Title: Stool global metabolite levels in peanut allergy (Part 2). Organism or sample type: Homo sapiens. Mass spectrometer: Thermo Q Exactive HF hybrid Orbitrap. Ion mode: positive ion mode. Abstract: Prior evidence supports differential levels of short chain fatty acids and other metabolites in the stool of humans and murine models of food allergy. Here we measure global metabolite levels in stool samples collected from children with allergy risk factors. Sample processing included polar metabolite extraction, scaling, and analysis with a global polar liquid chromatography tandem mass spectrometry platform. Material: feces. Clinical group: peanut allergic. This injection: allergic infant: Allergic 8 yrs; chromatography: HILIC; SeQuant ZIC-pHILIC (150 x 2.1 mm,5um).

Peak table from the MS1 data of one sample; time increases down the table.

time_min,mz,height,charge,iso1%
10.31,388.243,2.3e5,-,-
10.31,185.081,1.9e5,-,-
10.31,226.108,1.9e5,-,-
10.31,272.162,1.8e5,-,-
10.31,117.066,1.7e5,-,-
10.31,292.104,1.5e5,-,-
10.31,332.135,1.5e5,-,-
10.31,240.124,1.3e5,-,-
10.31,132.066,1.3e5,-,-
10.31,254.069,1.2e5,-,-
10.33,294.657,2.2e5,2,36
10.33,195.077,1.5e5,-,-
10.33,244.083,1.5e5,-,-
10.33,267.135,1.2e5,-,-
10.36,223.108,2.8e5,-,-
10.36,231.133,2.1e5,-,-
10.36,272.159,2.0e5,-,-
10.36,214.072,1.9e5,-,-
10.36,247.164,1.8e5,-,-
10.36,255.133,1.4e5,-,-
10.36,262.139,1.3e5,-,-
10.36,188.093,1.3e5,-,-
10.38,294.653,3.2e5,2,24
10.38,172.072,2.8e5,-,-
10.38,174.113,2.4e5,-,-
10.38,289.141,2.4e5,-,-
10.38,286.130,2.3e5,-,-
10.38,247.167,1.8e5,-,-
10.38,132.066,1.2e5,-,-
10.40,231.098,5.3e5,-,-
10.40,257.112,4.4e5,1,17
10.40,203.103,3.4e5,-,-
10.40,242.103,2.8e5,-,-
10.40,234.098,2.8e5,-,-
10.40,228.086,1.8e5,-,-
10.40,195.113,1.8e5,-,-
10.40,371.179,1.7e5,1,28
10.40,189.076,1.7e5,-,-
10.40,292.101,1.7e5,-,-
10.40,287.133,1.5e5,-,-
10.40,243.099,1.3e5,-,-
10.40,416.168,1.2e5,-,-
10.43,166.108,3.4e5,-,-
10.43,203.103,3.1e5,-,-
10.43,205.107,2.4e5,-,-
10.43,208.119,1.9e5,-,-
10.43,289.138,1.8e5,-,-
10.43,259.130,1.5e5,-,-
10.43,189.170,1.4e5,-,-
10.43,332.132,1.3e5,-,-
10.43,269.111,1.2e5,-,-
10.45,231.098,5.0e5,-,-
10.45,171.113,3.7e5,-,-
10.45,216.087,3.7e5,-,-
10.45,178.071,2.9e5,-,-
10.45,242.101,2.4e5,-,-
10.45,283.138,2.3e5,-,-
10.45,98.061,2.0e5,-,-
10.45,283.142,1.6e5,-,-
10.45,202.095,1.6e5,-,-
10.45,371.183,1.5e5,1,32
10.45,320.147,1.5e5,-,-
10.45,141.066,1.4e5,-,-
10.45,210.098,1.3e5,-,-
10.45,261.086,1.2e5,-,-
10.48,310.112,7.0e5,1,13
10.48,224.113,5.7e5,-,-
10.48,176.049,3.5e5,-,-
10.48,259.128,1.6e5,-,-
10.48,399.211,1.4e5,-,-
10.48,332.093,1.3e5,-,-
10.50,135.102,3.9e5,-,-
10.50,189.088,1.8e5,-,-
10.50,100.076,1.5e5,-,-
10.50,332.097,1.4e5,-,-
10.50,346.199,1.4e5,-,-
10.50,378.210,1.4e5,-,-
10.50,269.115,1.4e5,-,-
10.50,399.215,1.2e5,-,-
10.52,233.064,3.4e5,-,-
10.52,205.069,3.3e5,-,-
10.52,205.108,2.4e5,-,-
10.52,200.093,2.2e5,-,-
10.52,177.132,2.1e5,-,-
10.52,204.099,2.0e5,-,-
10.52,359.190,1.9e5,-,-
10.52,178.100,1.7e5,-,-
10.52,187.097,1.5e5,-,-
10.52,179.111,1.4e5,-,-
10.52,320.144,1.3e5,-,-
10.54,159.077,2.3e5,-,-
10.54,211.057,2.0e5,-,-
10.54,234.076,1.7e5,-,-
10.54,346.195,1.5e5,-,-
10.54,248.125,1.3e5,-,-
10.57,161.081,5.7e5,-,-
10.57,125.060,2.8e5,-,-
10.57,228.107,1.8e5,-,-
10.57,359.194,1.8e5,-,-
10.57,211.059,1.5e5,-,-
10.57,130.087,1.4e5,-,-
10.59,183.063,5.7e5,-,-
10.59,228.109,2.7e5,-,-
10.59,115.076,2.1e5,-,-
10.59,204.099,1.8e5,-,-
10.59,189.088,1.3e5,-,-
10.59,218.115,1.3e5,-,-
10.59,153.055,1.2e5,-,-
10.59,248.123,1.2e5,-,-
10.61,220.129,5.1e5,-,-
10.61,241.129,4.0e5,-,-
10.61,171.066,3.3e5,-,-
10.61,233.064,2.9e5,-,-
10.61,260.159,2.4e5,-,-
10.61,313.174,1.4e5,-,-
10.61,192.102,1.2e5,-,-
10.63,220.130,6.9e5,-,-
10.63,248.149,5.8e5,1,8
10.63,135.102,3.8e5,-,-
10.63,222.098,3.0e5,-,-
10.63,234.078,2.8e5,-,-
10.63,260.162,2.2e5,-,-
10.63,125.061,1.9e5,-,-
10.63,146.981,1.4e5,-,-
10.63,210.077,1.2e5,-,-
10.63,313.177,1.2e5,-,-
10.65,186.077,1.9e5,-,-
10.65,252.106,1.3e5,-,-
10.67,147.077,6.0e5,-,-
10.67,371.191,5.2e5,1,16
10.67,129.066,4.6e5,-,-
10.67,139.018,4.1e5,-,-
10.67,241.130,3.7e5,-,-
10.67,203.140,2.9e5,-,-
10.67,226.108,2.4e5,-,-
10.67,253.119,2.1e5,-,-
10.67,210.132,1.7e5,-,-
10.67,184.061,1.4e5,-,-
10.67,159.077,1.2e5,-,-
10.69,173.580,5.8e5,-,-
10.69,129.067,4.3e5,-,-
10.69,144.983,3.8e5,-,-
10.69,171.066,2.2e5,-,-
10.69,173.056,2.2e5,-,-
10.69,234.135,2.1e5,-,-
10.69,187.097,1.5e5,-,-
10.69,207.142,1.4e5,-,-
10.69,223.063,1.4e5,-,-
10.69,216.088,1.3e5,-,-
10.69,252.109,1.3e5,-,-
10.72,277.141,2.4e5,-,-
10.72,146.981,1.5e5,-,-
10.74,371.194,6.1e5,-,-
10.74,246.109,5.9e5,-,-
10.74,379.206,3.1e5,-,-
10.74,208.081,1.5e5,-,-
10.74,175.091,1.2e5,-,-
10.76,261.127,5.5e5,-,-
10.76,192.123,3.9e5,-,-
10.76,180.087,3.0e5,-,-
10.76,203.053,2.4e5,-,-
10.76,222.098,2.2e5,-,-
10.76,274.189,1.7e5,-,-
10.76,281.141,1.5e5,-,-
10.79,214.107,1.2e5,-,-
10.81,236.112,3.3e5,1,9
10.81,277.138,2.5e5,-,-
10.81,379.209,2.3e5,1,31
10.81,190.071,1.7e5,-,-
10.81,220.082,1.7e5,-,-
10.81,177.598,1.6e5,-,-
10.81,336.163,1.2e5,-,-
10.81,100.076,1.2e5,-,-
10.81,298.127,1.2e5,-,-
10.81,101.060,1.2e5,-,-
10.81,239.104,1.2e5,-,-
10.83,120.090,6.6e5,-,-
10.83,349.146,4.3e5,1,13
10.83,246.180,3.5e5,1,14
10.83,264.143,3.4e5,-,-
10.83,353.098,3.2e5,1,21
10.83,286.141,2.4e5,1,14
10.83,353.101,2.3e5,1,29
10.83,192.087,2.2e5,-,-
10.83,305.136,1.8e5,-,-
10.83,281.127,1.8e5,-,-
10.83,217.119,1.7e5,-,-
10.83,226.108,1.7e5,-,-
10.83,281.144,1.6e5,-,-
10.83,421.216,1.6e5,-,-
10.83,86.097,1.6e5,-,-
10.83,208.082,1.6e5,-,-
10.83,274.186,1.6e5,-,-
10.83,198.096,1.2e5,-,-
10.83,296.159,1.2e5,-,-
10.86,246.110,4.1e5,-,-
10.86,135.085,3.7e5,1,17
10.86,141.066,3.5e5,-,-
10.86,256.100,2.9e5,-,-
10.86,213.099,2.5e5,-,-
